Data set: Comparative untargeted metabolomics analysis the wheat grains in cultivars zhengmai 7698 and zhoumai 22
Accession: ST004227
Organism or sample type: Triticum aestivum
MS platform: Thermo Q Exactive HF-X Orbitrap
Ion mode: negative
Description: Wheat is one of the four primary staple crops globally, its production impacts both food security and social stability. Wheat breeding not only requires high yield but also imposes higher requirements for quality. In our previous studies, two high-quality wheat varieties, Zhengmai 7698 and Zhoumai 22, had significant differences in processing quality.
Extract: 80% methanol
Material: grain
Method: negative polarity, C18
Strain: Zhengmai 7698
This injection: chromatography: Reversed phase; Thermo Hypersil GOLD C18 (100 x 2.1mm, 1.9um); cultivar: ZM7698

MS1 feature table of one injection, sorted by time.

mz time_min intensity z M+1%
280.985 6.24 5.8e6 - -
379.001 6.24 5.1e6 - -
465.018 6.24 4.7e6 - -
441.247 6.24 4.6e6 - -
338.989 6.24 4.5e6 - -
299.014 6.24 4.0e6 - -
440.999 6.24 4.0e6 - -
497.025 6.24 3.8e6 - -
348.992 6.24 3.4e6 - -
435.027 6.24 3.4e6 - -
360.992 6.24 2.8e6 - -
342.983 6.24 2.7e6 - -
513.019 6.24 2.7e6 - -
372.992 6.24 2.6e6 - -
495.029 6.24 2.5e6 - -
467.034 6.24 2.5e6 - -
410.990 6.24 1.9e6 - -
509.236 6.24 1.6e6 - -
578.215 6.24 1.6e6 - -
413.220 6.24 1.5e6 - -
389.005 6.25 5.5e6 - -
337.010 6.25 4.6e6 - -
325.009 6.25 4.5e6 - -
421.012 6.25 4.4e6 - -
345.016 6.25 3.7e6 - -
359.014 6.25 3.7e6 - -
403.001 6.25 3.7e6 - -
379.020 6.25 3.4e6 - -
427.021 6.25 3.3e6 - -
441.018 6.25 2.5e6 - -
221.082 6.25 2.4e6 - -
375.027 6.25 2.3e6 - -
515.286 6.25 2.1e6 - -
563.014 6.25 1.7e6 - -
391.174 6.25 1.7e6 - -
493.050 6.25 1.6e6 - -
302.988 6.26 4.9e6 - -
359.281 6.26 3.9e6 - -
307.018 6.26 3.3e6 - -
369.017 6.26 2.9e6 - -
157.086 6.26 2.6e6 - -
425.024 6.26 2.5e6 - -
447.260 6.26 2.0e6 - -
693.408 6.26 1.6e6 - -
409.187 6.26 1.5e6 - -
449.276 6.27 2.8e6 - -
289.181 6.27 1.7e6 - -
435.958 6.28 5.5e6 - -
465.054 6.28 1.4e6 - -
399.237 6.28 7.4e6 1 24
199.134 6.28 2.5e6 - -
541.032 6.28 1.8e6 - -
639.298 6.28 1.5e6 - -
390.983 6.28 1.2e6 - -
571.311 6.29 6.8e6 1 25
305.003 6.29 6.6e6 - -
169.086 6.29 5.5e6 - -
374.989 6.29 4.7e6 - -
363.007 6.29 4.3e6 - -
397.011 6.29 4.3e6 - -
413.005 6.29 3.9e6 - -
515.015 6.29 3.5e6 - -
347.014 6.29 3.5e6 - -
357.016 6.29 3.3e6 - -
392.999 6.29 3.2e6 - -
431.033 6.29 2.5e6 - -
237.074 6.29 2.5e6 - -
391.021 6.29 2.4e6 - -
483.045 6.29 2.4e6 - -
489.018 6.29 2.2e6 - -
434.990 6.29 2.1e6 - -
125.096 6.29 2.1e6 - -
467.224 6.29 1.9e6 - -
637.283 6.29 1.9e6 - -
433.029 6.29 1.8e6 - -
344.980 6.29 1.6e6 - -
521.024 6.29 1.6e6 - -
320.979 6.29 1.6e6 - -
309.171 6.29 1.5e6 - -
353.232 6.29 1.3e6 - -
569.295 6.30 6.9e6 1 36
377.005 6.30 4.3e6 - -
343.001 6.30 4.1e6 - -
370.995 6.30 4.0e6 - -
282.981 6.30 3.6e6 - -
382.995 6.30 3.4e6 - -
394.995 6.30 3.3e6 - -
376.986 6.30 2.8e6 - -
340.985 6.30 2.7e6 - -
420.992 6.30 2.6e6 - -
281.176 6.30 2.5e6 - -
517.031 6.30 2.3e6 - -
310.164 6.30 2.2e6 - -
411.027 6.30 2.1e6 - -
400.986 6.30 1.9e6 - -
264.158 6.30 1.9e6 - -
383.032 6.30 1.7e6 - -
575.015 6.30 1.4e6 - -
385.223 6.31 2.8e6 - -
398.989 6.31 2.5e6 - -
249.111 6.32 5.6e6 - -
471.008 6.32 3.5e6 - -
404.998 6.32 2.7e6 - -
509.024 6.32 2.2e6 - -
491.034 6.32 2.1e6 - -
423.027 6.32 1.8e6 - -
221.118 6.33 8.1e6 - -
357.093 6.33 6.9e6 - -
311.088 6.33 6.7e6 - -
183.138 6.33 5.0e6 - -
321.171 6.33 4.7e6 - -
473.005 6.33 4.0e6 - -
425.081 6.33 3.7e6 - -
447.008 6.33 3.0e6 - -
459.027 6.33 2.8e6 - -
515.051 6.33 2.4e6 - -
468.992 6.33 2.3e6 - -
493.068 6.33 2.2e6 - -
469.011 6.33 2.2e6 - -
328.986 6.33 2.1e6 - -
475.002 6.33 2.0e6 - -
531.008 6.33 1.9e6 - -
180.988 6.33 1.8e6 - -
549.037 6.33 1.7e6 - -
499.041 6.33 1.7e6 - -
413.042 6.33 1.5e6 - -
541.012 6.33 1.4e6 - -
443.015 6.34 2.9e6 - -
407.014 6.34 2.8e6 - -
351.216 6.34 2.5e6 - -
466.996 6.34 2.3e6 - -
379.075 6.34 2.0e6 - -
326.206 6.34 1.8e6 - -
471.027 6.34 1.8e6 - -
543.009 6.34 1.5e6 - -
314.988 6.35 4.8e6 - -
274.976 6.35 4.6e6 - -
467.014 6.35 3.1e6 - -
501.036 6.35 3.0e6 - -
535.022 6.35 2.2e6 - -
436.986 6.35 2.0e6 - -
497.006 6.35 2.0e6 - -
233.116 6.35 1.9e6 - -
412.986 6.35 1.8e6 - -
463.040 6.35 1.8e6 - -
447.062 6.35 1.8e6 - -
557.025 6.35 1.7e6 - -
539.034 6.35 1.6e6 - -
470.989 6.35 1.3e6 - -
312.992 6.36 3.9e6 - -
362.989 6.36 2.8e6 - -
465.209 6.36 2.8e6 - -
463.002 6.36 2.7e6 - -
503.015 6.36 2.7e6 - -
523.002 6.36 1.9e6 - -
454.995 6.36 1.9e6 - -
533.196 6.36 1.4e6 - -
396.209 6.36 1.3e6 - -
322.994 6.37 5.4e6 - -
415.002 6.37 4.0e6 - -
411.008 6.37 3.7e6 - -
485.005 6.37 2.6e6 - -
457.011 6.37 2.5e6 - -
432.992 6.37 2.3e6 - -
389.023 6.37 2.3e6 - -
527.015 6.37 2.2e6 - -
490.996 6.37 2.2e6 - -
521.005 6.37 2.0e6 - -
476.999 6.37 1.9e6 - -
364.986 6.37 1.9e6 - -
480.992 6.37 1.8e6 - -
334.978 6.37 1.6e6 - -
489.037 6.37 1.6e6 - -
422.989 6.37 1.6e6 - -
448.986 6.37 1.4e6 - -
585.018 6.37 1.3e6 - -
519.008 6.37 1.3e6 - -
373.163 6.38 5.5e6 - -
313.275 6.38 3.8e6 - -
350.989 6.38 3.1e6 - -
477.018 6.38 2.8e6 - -
396.992 6.38 2.7e6 - -
493.240 6.38 2.6e6 - -
235.134 6.38 2.5e6 - -
525.019 6.38 2.3e6 - -
363.218 6.38 2.3e6 - -
499.003 6.38 2.3e6 - -
583.042 6.38 2.0e6 - -
561.038 6.38 1.9e6 - -
507.008 6.38 1.9e6 - -
611.036 6.38 1.9e6 - -
209.118 6.38 1.8e6 - -
443.034 6.38 1.7e6 - -
559.022 6.38 1.7e6 - -
423.287 6.38 1.6e6 - -
166.992 6.38 1.3e6 - -
548.998 6.38 1.1e6 - -
487.021 6.39 4.8e6 - -
483.009 6.39 4.0e6 - -
435.008 6.39 3.8e6 - -
